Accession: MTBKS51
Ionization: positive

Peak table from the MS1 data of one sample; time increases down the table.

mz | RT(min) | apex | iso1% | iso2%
503.410 | 15.87 | 8.3e1 | - | -
339.177 | 15.87 | 7.9e1 | - | -
674.629 | 15.87 | 7.7e1 | 69 | -
422.356 | 15.87 | 7.6e1 | - | -
363.255 | 15.87 | 7.3e1 | - | -
672.609 | 15.87 | 6.8e1 | - | -
514.411 | 15.87 | 6.8e1 | - | -
397.328 | 15.87 | 6.3e1 | - | -
625.619 | 15.87 | 5.4e1 | - | -
322.284 | 15.87 | 3.9e1 | - | -
636.609 | 15.88 | 1.3e2 | - | -
702.513 | 15.88 | 1.3e2 | - | -
438.376 | 15.88 | 1.2e2 | - | -
447.350 | 15.88 | 1.0e2 | - | -
382.193 | 15.88 | 8.4e1 | - | -
336.304 | 15.88 | 8.1e1 | - | -
699.569 | 15.88 | 6.8e1 | - | -
460.363 | 15.88 | 5.9e1 | - | -
365.274 | 15.88 | 5.9e1 | - | -
412.368 | 15.88 | 4.7e1 | - | -
537.492 | 15.89 | 1.5e2 | - | -
634.601 | 15.89 | 1.3e2 | - | -
490.419 | 15.89 | 1.1e2 | - | -
424.351 | 15.89 | 1.0e2 | - | -
464.400 | 15.89 | 1.0e2 | - | -
519.451 | 15.89 | 1.0e2 | - | -
366.306 | 15.89 | 8.8e1 | - | -
391.274 | 15.89 | 8.5e1 | - | -
499.374 | 15.89 | 8.3e1 | - | -
541.414 | 15.89 | 7.7e1 | - | -
425.363 | 15.89 | 6.6e1 | - | -
419.314 | 15.89 | 6.0e1 | - | -
291.246 | 15.89 | 6.0e1 | - | -
434.353 | 15.89 | 6.0e1 | - | -
646.595 | 15.90 | 1.4e2 | 48 | -
542.432 | 15.90 | 1.3e2 | - | -
656.568 | 15.90 | 1.1e2 | - | -
617.555 | 15.90 | 8.4e1 | - | -
659.485 | 15.90 | 7.4e1 | - | -
486.382 | 15.90 | 6.2e1 | - | -
